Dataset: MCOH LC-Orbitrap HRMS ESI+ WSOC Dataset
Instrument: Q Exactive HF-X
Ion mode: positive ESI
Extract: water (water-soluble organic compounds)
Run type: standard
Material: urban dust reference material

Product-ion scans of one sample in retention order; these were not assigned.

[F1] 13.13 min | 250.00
Ion m/z:
53.0389,55.0545,65.0387,67.0544,77.0409,79.0590,81.0773,89.0446,91.0594,93.0741,95.0535,95.0899,103.0566,105.0460,105.0711,115.0543,119.0856,128.0620,133.1012,139.0543,141.0699,152.0621,165.0700,173.1326,188.0706,197.0597,237.0312,239.0282
height:
30,24,45,22,42,36,25,27,90,18,31,21,24,20,29,100,21,55,23,24,22,34,44,21,25,19,55,18

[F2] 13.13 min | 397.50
Ion m/z:
53.0389,55.0182,55.0545,59.0606,65.0387,67.0544,69.0700,77.0409,79.0591,81.0773,91.0594,93.0742,95.0535,95.0899,103.0566,105.0712,107.0868,115.0543,117.0699,119.0856,126.0465,128.0621,129.0700,141.0700,152.0622,165.0701,178.0779,252.9817
height:
5,4,12,100,5,13,5,8,16,12,27,9,6,8,6,13,5,12,5,5,6,9,6,6,5,7,5,6

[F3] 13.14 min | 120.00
Ion m/z:
50.0155,51.0233,53.0025,53.0389,55.0182,55.0546,58.0654,60.0446,63.0231,65.0387,67.0544,69.0700,77.0409,79.0590,81.0773,91.0594,93.0742,95.0535,95.0899,96.0487,98.9876,100.0791,103.0566,105.0460,105.0711,107.0742,115.0543,117.0699
height:
24,28,10,27,11,42,12,17,12,44,48,12,10,58,38,100,23,31,14,13,35,16,19,23,42,16,18,11

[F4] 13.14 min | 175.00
Ion m/z:
51.0233,53.0389,55.0545,63.0231,65.0387,77.0409,79.0590,81.0773,89.0447,91.0594,93.0741,95.0535,95.0899,102.0488,105.0460,105.0711,107.0868,115.0543,117.0699,119.0856,128.0621,129.0699,131.0856,133.1012,141.0699,144.0809,161.1073,169.0650
height:
31,27,22,39,70,39,28,27,65,89,30,35,21,21,24,45,23,100,21,30,35,31,35,32,29,26,50,40

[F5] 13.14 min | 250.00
Ion m/z:
53.0389,55.0545,65.0387,67.0544,77.0409,79.0590,81.0773,89.0447,91.0594,93.0741,95.0535,95.0898,103.0566,105.0460,105.0711,115.0542,119.0856,128.0620,133.1012,139.0543,141.0699,152.0621,165.0700,173.1326,188.0706,197.0597,223.1118,237.0312
height:
30,22,47,25,39,38,27,28,92,20,35,23,24,21,29,100,24,56,24,25,22,36,42,24,33,22,21,47

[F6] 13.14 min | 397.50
Ion m/z:
53.0389,55.0182,55.0546,59.0606,65.0388,67.0544,69.0700,77.0409,79.0591,81.0773,91.0594,93.0742,95.0535,95.0899,103.0566,105.0712,107.0868,115.0543,117.0699,119.0856,126.0465,128.0621,129.0700,141.0700,152.0622,165.0701,178.0779,252.9817
height:
5,5,14,100,6,14,5,9,17,13,28,9,6,7,6,13,5,11,6,5,5,9,6,6,5,8,5,4

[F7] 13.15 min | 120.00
Ion m/z:
50.0155,51.0233,53.0025,53.0389,55.0182,55.0546,58.0654,60.0447,63.0231,65.0387,67.0544,69.0700,77.0409,79.0590,81.0773,91.0594,93.0741,95.0535,95.0899,96.0487,98.9876,100.0791,103.0566,105.0460,105.0711,107.0742,115.0543,117.0699
height:
20,24,12,27,10,41,12,14,11,40,46,12,11,58,39,100,21,32,15,14,42,13,19,23,42,17,19,12

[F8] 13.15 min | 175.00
Ion m/z:
51.0233,53.0389,63.0231,65.0387,77.0409,79.0590,81.0773,89.0447,91.0594,93.0742,95.0535,95.0899,102.0488,103.0566,105.0460,105.0711,107.0868,115.0543,117.0699,119.0856,128.0621,129.0699,131.0856,133.1012,141.0699,144.0809,161.1073,169.0650
height:
36,27,42,70,43,31,26,62,91,27,37,22,21,21,25,46,24,100,22,33,36,31,36,31,29,27,43,33

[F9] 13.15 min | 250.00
Ion m/z:
53.0389,55.0545,65.0387,67.0544,77.0409,79.0590,81.0773,89.0447,91.0594,93.0741,95.0535,95.0899,103.0566,105.0460,105.0711,107.0868,115.0543,119.0856,128.0620,133.1012,139.0543,141.0699,144.0809,152.0622,165.0700,188.0706,197.0597,237.0312
height:
29,23,47,25,38,39,25,28,93,19,34,23,23,21,26,20,100,22,53,20,25,21,19,35,44,34,19,37

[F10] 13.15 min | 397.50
Ion m/z:
53.0389,55.0182,55.0546,59.0606,65.0388,67.0544,69.0700,77.0409,79.0591,81.0773,91.0594,93.0742,95.0535,95.0899,103.0566,105.0712,107.0868,115.0543,117.0699,119.0856,126.0465,128.0621,129.0700,141.0700,152.0622,165.0701,178.0779,187.0754
height:
5,5,13,100,5,14,5,9,17,12,27,9,6,7,6,12,5,12,5,6,4,10,6,6,5,8,5,9

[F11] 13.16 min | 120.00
Ion m/z:
50.0155,51.0233,53.0026,53.0389,55.0182,55.0546,58.0654,60.0447,63.0231,65.0388,67.0544,69.0700,77.0409,79.0591,81.0773,91.0594,93.0742,95.0535,95.0899,96.0488,98.9876,100.0791,103.0566,105.0460,105.0712,107.0742,115.0543,117.0699
height:
22,27,11,32,11,46,13,14,14,41,49,12,11,59,40,100,23,33,14,14,49,15,20,25,41,21,20,12

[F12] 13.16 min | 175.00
Ion m/z:
51.0233,53.0389,55.0545,63.0231,65.0387,77.0409,79.0590,81.0772,89.0446,91.0594,93.0741,95.0535,95.0898,103.0565,105.0460,105.0711,107.0868,115.0542,117.0699,119.0856,128.0620,129.0699,131.0855,133.1012,141.0699,144.0809,161.1073,169.0649
height:
38,31,22,40,76,43,33,29,61,95,29,38,24,23,27,47,27,100,22,37,39,33,33,29,29,23,39,29
